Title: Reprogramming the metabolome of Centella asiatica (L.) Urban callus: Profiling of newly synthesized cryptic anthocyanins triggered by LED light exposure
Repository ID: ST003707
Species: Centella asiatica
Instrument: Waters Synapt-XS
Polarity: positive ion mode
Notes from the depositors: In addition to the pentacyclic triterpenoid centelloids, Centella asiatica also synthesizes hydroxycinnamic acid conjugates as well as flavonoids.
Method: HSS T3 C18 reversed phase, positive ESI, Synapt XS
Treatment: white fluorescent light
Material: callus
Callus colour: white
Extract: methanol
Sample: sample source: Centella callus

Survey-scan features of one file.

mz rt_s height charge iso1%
224.150 361 2.4e2 - -
229.142 361 3.7e2 - -
372.127 361 5.7e2 - -
354.311 362 1.9e2 - -
402.223 362 2.0e2 - -
209.575 362 2.3e2 - -
400.220 363 3.5e2 - -
158.015 363 2.4e2 - -
280.129 363 2.2e2 - -
325.121 363 4.1e2 - -
249.086 363 3.9e2 - -
224.149 363 3.4e2 - -
181.102 363 2.2e2 - -
362.147 364 6.6e2 - -
339.160 364 4.3e2 - -
230.086 364 2.8e2 - -
194.136 364 2.1e2 - -
408.171 364 5.1e2 - -
249.083 364 3.2e2 - -
209.573 364 2.5e2 - -
377.120 364 5.2e2 - -
488.220 365 3.8e2 - -
262.170 365 3.5e2 - -
187.145 365 2.5e2 - -
300.124 365 2.0e2 - -
280.129 366 2.5e2 - -
224.153 366 2.6e2 - -
503.243 366 1.9e2 - -
158.976 367 3.2e2 - -
201.142 367 5.9e2 - -
503.256 367 2.5e2 - -
332.153 368 3.5e2 - -
224.147 368 2.5e2 - -
247.187 369 3.1e2 - -
295.193 369 2.4e2 - -
247.168 369 2.4e2 - -
280.123 369 3.1e2 - -
433.166 370 4.8e2 1 45
224.149 370 3.2e2 - -
377.226 370 2.7e2 - -
326.125 370 2.0e2 - -
234.117 370 2.6e2 - -
354.322 370 1.9e2 - -
200.006 371 3.9e2 - -
394.173 371 2.8e2 - -
365.121 371 1.9e2 - -
399.127 371 3.7e2 - -
361.140 371 3.2e2 - -
330.197 372 5.7e2 - -
626.230 372 2.7e2 - -
194.135 373 2.3e2 - -
361.146 373 2.2e2 - -
224.149 374 3.9e2 - -
174.143 374 2.2e2 - -
171.165 374 3.7e2 - -
347.155 375 2.6e2 - -
375.159 375 4.8e2 - -
354.314 375 2.3e2 - -
375.162 375 3.4e2 1 32
510.243 376 3.6e2 - -
242.173 376 2.2e2 - -
353.175 376 4.2e2 - -
263.164 376 4.3e2 - -
259.135 376 2.6e2 - -
231.192 376 6.3e2 - -
194.136 376 2.1e2 - -
221.102 377 6.4e2 - -
626.239 377 2.3e2 - -
354.326 377 2.2e2 - -
187.145 377 2.6e2 - -
261.168 377 2.5e2 - -
326.121 377 2.3e2 - -
415.095 377 3.8e2 - -
415.105 378 5.2e2 1 26
171.128 378 3.2e2 - -
204.181 378 2.6e2 - -
330.193 378 3.0e2 - -
438.204 378 2.8e2 1 25
326.128 379 2.3e2 - -
191.015 379 2.1e2 - -
191.011 379 2.8e2 - -
326.123 380 2.5e2 - -
431.190 380 4.7e2 - -
383.131 381 2.5e2 - -
413.175 381 3.8e2 - -
162.070 381 3.6e2 - -
431.184 381 3.3e2 - -
457.123 381 3.0e2 - -
446.170 381 2.0e2 - -
420.158 381 1.9e2 - -
194.137 381 2.3e2 - -
480.223 381 2.3e2 - -
446.178 382 2.8e2 - -
457.115 382 2.7e2 1 23
459.289 382 3.7e2 1 40
249.083 382 2.0e2 - -
326.176 383 6.8e2 - -
451.130 383 2.9e2 - -
263.167 383 2.6e2 - -
331.130 383 3.7e2 - -
231.071 383 3.6e2 - -
326.129 383 2.7e2 - -
365.118 383 2.5e2 - -
511.246 384 3.4e2 - -
217.176 384 2.7e2 - -
187.146 384 2.6e2 - -
251.161 385 3.6e2 - -
280.122 385 3.6e2 - -
448.234 385 2.7e2 1 35
503.243 386 3.8e2 - -
191.010 386 2.5e2 - -
187.144 386 2.2e2 - -
166.067 386 4.4e2 - -
401.143 386 3.9e2 - -
293.188 387 2.6e2 - -
227.160 387 2.5e2 - -
361.145 387 2.3e2 - -
396.188 387 5.1e2 - -
279.188 387 1.9e2 - -
276.160 388 5.7e2 - -
231.154 388 2.4e2 - -
239.175 388 1.9e2 - -
369.146 389 1.9e2 - -
326.121 389 3.1e2 - -
531.216 389 1.9e2 1 45
158.018 390 2.9e2 - -
218.120 390 3.0e2 - -
260.175 390 2.0e2 - -
177.072 391 2.5e2 - -
195.083 391 2.2e2 - -
386.145 391 2.8e2 - -
191.012 391 2.5e2 - -
593.253 391 1.9e2 - -
427.248 392 4.2e2 - -
200.007 392 3.4e2 - -
171.164 392 2.8e2 - -
359.125 392 2.5e2 - -
199.104 393 3.0e2 - -
167.135 393 2.4e2 - -
194.135 393 2.3e2 - -
449.187 393 4.0e2 - -
392.160 393 2.2e2 - -
560.271 394 4.7e2 - -
517.212 394 4.0e2 1 20
397.117 394 4.0e2 1 23
277.144 394 3.4e2 - -
354.318 394 2.2e2 - -
517.203 394 4.0e2 - -
392.155 394 3.3e2 - -
224.151 394 2.8e2 - -
463.181 395 3.3e2 - -
463.174 395 3.2e2 - -
217.116 395 2.0e2 - -
396.187 395 4.4e2 - -
283.191 395 3.4e2 - -
351.208 395 2.8e2 - -
217.174 395 3.2e2 - -
167.132 395 3.0e2 - -
314.097 396 2.3e2 - -
383.131 396 2.0e2 - -
326.126 397 2.6e2 - -
180.118 397 6.1e2 - -
158.974 398 2.5e2 - -
163.055 398 2.3e2 - -
171.165 398 3.2e2 - -
187.143 398 2.6e2 - -
560.268 399 4.3e2 - -
339.198 399 5.1e2 - -
300.118 400 2.0e2 - -
375.165 401 2.7e2 - -
302.178 401 3.0e2 - -
382.233 401 5.6e2 - -
382.243 401 3.8e2 - -
199.201 401 2.0e2 - -
187.144 402 2.2e2 - -
200.007 402 4.1e2 - -
224.151 402 3.3e2 - -
279.181 402 2.0e2 - -
626.242 402 1.9e2 - -
280.123 402 2.7e2 - -
247.188 402 2.5e2 - -
371.297 402 2.1e2 - -
341.124 403 6.6e2 - -
158.977 403 3.3e2 - -
280.125 404 2.7e2 - -
194.137 404 2.2e2 - -
191.010 404 2.8e2 - -
699.231 404 2.4e2 1 36
290.112 404 2.0e2 - -
249.084 405 3.0e2 - -
466.186 405 2.6e2 - -
285.101 405 2.6e2 - -
351.197 405 4.6e2 - -
289.076 405 2.1e2 - -
699.249 405 2.0e2 - -
399.127 406 2.2e2 - -
195.084 406 4.5e2 - -
354.317 406 2.5e2 - -
399.138 406 2.0e2 - -
177.071 406 4.7e2 - -
